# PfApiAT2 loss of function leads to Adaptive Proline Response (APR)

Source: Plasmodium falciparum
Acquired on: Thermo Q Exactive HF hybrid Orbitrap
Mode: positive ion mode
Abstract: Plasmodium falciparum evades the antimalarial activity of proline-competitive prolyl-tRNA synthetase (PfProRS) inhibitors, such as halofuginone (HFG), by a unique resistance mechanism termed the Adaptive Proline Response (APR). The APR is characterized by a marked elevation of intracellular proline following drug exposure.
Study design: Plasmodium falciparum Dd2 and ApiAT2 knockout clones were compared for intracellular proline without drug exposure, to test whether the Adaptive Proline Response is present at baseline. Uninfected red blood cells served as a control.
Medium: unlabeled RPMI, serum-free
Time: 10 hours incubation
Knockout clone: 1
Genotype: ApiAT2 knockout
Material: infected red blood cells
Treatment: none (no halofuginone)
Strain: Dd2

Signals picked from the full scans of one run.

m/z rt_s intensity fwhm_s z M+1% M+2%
189.195 22 6.1e5 1 - - -
240.242 22 2.6e5 1 - - -
197.201 22 2.6e5 1 1 12 -
141.000 23 3.3e6 1 1 6 3
118.065 23 1.3e6 1 1 8 -
212.074 23 1.1e6 1 1 11 15
231.116 23 8.7e5 2 - - -
236.071 23 6.3e5 1 1 8 -
259.147 23 5.0e5 1 1 14 -
210.058 23 4.7e5 1 - - -
144.138 23 4.6e5 11 - - -
170.026 23 3.2e5 1 - - -
118.123 23 3.0e5 9 - - -
116.082 23 2.5e5 1 - - -
100.112 23 1.7e6 1 1 6 -
80.948 23 8.7e5 1 - - -
130.159 23 6.4e5 51 - - -
117.139 23 5.2e5 3 - - -
284.330 23 5.1e5 2 1 17 -
114.092 23 2.9e5 4 - - -
72.081 23 2.8e5 1 - - -
107.070 23 2.7e5 18 - - -
104.107 23 8.5e5 12 - - -
760.582 23 5.7e5 1 1 38 15
90.977 23 3.2e5 2 - - -
103.131 24 8.9e5 2 - - -
86.096 25 3.2e5 5 - - -
124.087 25 3.1e6 3 - - -
139.123 25 7.7e5 3 - - -
139.123 27 7.7e5 2 - - -
139.123 30 6.0e5 13 - - -
118.065 32 4.9e5 3 - - -
324.076 33 3.5e5 32 - - -
118.065 34 4.9e5 3 - - -
760.583 35 3.2e5 1 1 43 -
103.131 38 4.5e5 2 - - -
118.065 40 5.0e5 10 - - -
86.096 43 2.8e5 15 - - -
296.045 45 1.1e6 35 - - -
100.112 45 3.8e5 21 - - -
223.988 55 3.1e5 37 - - -
102.128 57 2.7e6 3 - - -
100.076 58 2.9e5 31 - - -
250.987 58 7.6e5 33 - - -
144.982 61 3.5e5 18 - - -
102.128 62 2.1e6 6 - - -
75.100 62 4.9e5 2 - - -
158.027 63 3.2e6 12 - - -
259.942 66 2.8e5 4 - - -
667.901 67 3.9e5 6 - - -
476.006 68 2.8e5 6 - - -
158.027 69 3.3e6 7 - - -
452.931 69 1.2e6 8 - - -
447.975 69 4.3e5 6 - - -
261.036 70 2.9e6 8 - - -
237.960 70 2.7e6 9 1 7 9
351.136 70 5.0e5 9 1 18 -
396.194 70 4.4e5 9 1 23 -
91.054 70 3.8e5 2 1 9 -
123.081 70 3.1e5 41 - - -
373.118 70 3.1e5 8 - - -
235.000 70 2.8e5 8 - - -
216.977 70 2.7e5 8 - - -
233.004 71 3.1e6 8 - - -
355.063 71 3.4e6 8 1 20 4
217.974 71 2.4e6 8 - - -
242.117 71 1.2e6 6 - - -
91.054 71 4.2e5 3 - - -
297.239 71 5.2e5 6 - - -
275.257 71 9.3e5 6 1 19 -
234.008 71 2.5e5 8 - - -
107.070 72 2.9e5 33 - - -
292.284 72 3.9e5 7 1 23 -
320.315 72 3.8e5 7 - - -
91.054 73 2.7e5 2 - - -
114.092 74 3.1e5 48 - - -
347.315 74 3.0e5 5 - - -
392.373 75 5.9e5 5 1 25 -
107.070 75 2.8e5 20 - - -
336.310 75 1.6e6 6 1 19 2
319.284 75 1.4e6 5 1 21 3
416.267 75 8.3e5 6 1 19 5
444.298 75 6.0e5 6 1 24 -
341.265 75 2.7e5 5 1 22 -
364.341 76 3.1e6 5 1 22 -
421.222 76 5.3e5 6 1 20 -
489.356 76 5.7e5 6 1 26 -
466.280 76 3.1e5 6 1 27 -
158.027 78 3.2e6 3 - - -
436.399 79 6.0e5 4 1 24 5
296.045 79 5.9e5 15 - - -
102.128 79 9.1e5 10 - - -
408.368 80 2.4e6 5 1 24 4
533.383 80 3.5e5 5 - - -
460.293 80 7.7e5 7 - - -
488.325 80 7.6e5 5 1 26 -
363.310 80 4.0e5 6 - - -
380.336 81 8.6e5 7 1 20 3
465.249 81 4.8e5 8 1 22 -
510.307 81 2.6e5 6 1 26 -
158.027 82 3.1e6 5 - - -
265.003 82 3.6e5 23 - - -
100.076 83 3.8e5 24 - - -
123.081 84 3.3e5 14 1 11 -
250.987 88 1.0e6 23 - - -
452.394 88 1.1e6 3 1 24 -
532.351 88 2.6e5 4 1 31 -
74.096 88 3.2e6 5 - - -
424.362 89 9.8e5 3 1 25 4
504.319 89 5.6e5 3 - - -
74.096 92 2.2e6 1 - - -
230.140 92 5.5e5 33 - - -
86.096 92 2.8e5 4 - - -
429.318 93 1.1e6 3 1 24 3
97.197 93 2.8e5 4 - - -
104.107 93 4.5e5 5 - - -
99.864 93 3.1e5 5 - - -
682.596 96 3.1e5 3 1 53 -
70.950 96 7.4e5 5 - - -
680.580 96 7.0e5 4 1 45 -
654.566 96 6.0e5 6 1 56 -
678.564 96 4.2e5 5 1 44 -
684.201 96 2.7e5 3 1 56 48
269.226 97 5.0e5 4 1 26 -
71.175 97 3.5e5 1 - - -
693.541 97 3.0e5 4 1 51 -
691.526 97 2.8e5 4 1 62 -
669.544 97 6.5e5 5 1 61 -
605.550 98 2.6e6 5 1 42 9
684.554 98 2.6e6 5 1 46 -
664.585 98 2.5e6 4 1 40 -
604.537 98 2.3e6 5 - - -
645.543 98 1.8e6 5 1 52 -
70.951 98 1.7e6 4 - - -
621.544 98 1.5e6 5 1 64 -
666.602 98 8.3e5 4 1 52 -
73.394 98 7.6e5 3 - - -
71.063 98 6.8e5 4 - - -
623.561 98 5.3e5 5 - - -
71.175 98 4.8e5 2 - - -
70.950 98 4.8e5 1 - - -
387.288 98 4.7e5 5 1 29 -
674.570 98 4.6e5 5 1 45 -
665.459 98 4.1e5 4 - - -
666.513 98 3.7e5 6 - - -
73.618 98 3.6e5 5 - - -
659.501 98 3.6e5 3 1 48 -
680.477 98 3.6e5 4 1 68 -
633.485 98 3.4e5 4 1 40 -
73.170 98 3.1e5 5 - - -
73.505 98 3.1e5 4 - - -
589.518 98 2.9e5 4 - - -
600.505 98 2.9e5 5 - - -
649.558 98 2.7e5 4 - - -
76.284 98 2.6e5 4 - - -
671.560 98 4.8e5 5 1 67 -
325.273 98 4.7e5 5 - - -
652.586 98 4.3e5 4 - - -
627.535 98 3.9e5 6 - - -
668.616 98 3.4e5 4 - - -
653.552 98 2.6e5 6 - - -
287.236 98 5.3e5 5 - - -
610.183 98 4.7e5 5 1 62 31
591.534 98 4.6e5 5 - - -
363.288 98 4.6e5 4 1 32 -
86.096 98 3.2e5 1 - - -
573.487 98 2.8e5 4 - - -
663.452 99 3.5e6 5 1 43 -
641.511 99 2.3e6 6 1 46 -
575.502 99 2.1e6 4 - - -
626.571 99 1.8e6 4 1 41 -
327.288 99 8.9e5 5 1 22 -
667.527 99 7.9e5 5 1 40 -
70.839 99 4.6e5 4 - - -
650.570 99 4.5e5 5 1 42 -
359.257 99 4.0e5 6 - - -
70.615 99 3.3e5 4 - - -
563.502 99 2.8e5 5 1 52 -
601.518 99 2.5e6 5 1 40 -
595.529 99 1.5e6 4 1 41 11
624.555 99 1.4e6 5 1 55 -
584.524 99 1.3e6 5 1 40 14
70.727 99 1.2e6 3 - - -
263.236 99 8.4e5 6 - - -
665.510 99 8.0e5 7 - - -
593.514 99 4.6e5 4 - - -
625.519 99 4.5e5 5 - - -
70.726 99 3.8e5 4 - - -
265.252 99 3.0e5 4 - - -
629.550 99 2.8e5 5 1 44 -
124.087 99 3.5e6 2 - - -
608.524 99 3.3e6 5 1 40 -
619.529 99 2.3e6 5 1 50 -
615.496 99 2.0e6 6 1 38 -
656.524 99 1.5e6 5 1 44 -
639.496 99 1.2e6 6 1 40 -
311.257 99 1.0e6 5 1 27 -
361.273 99 9.7e5 5 1 22 -
335.257 99 9.2e5 5 - - -
682.537 99 8.4e5 5 1 46 -
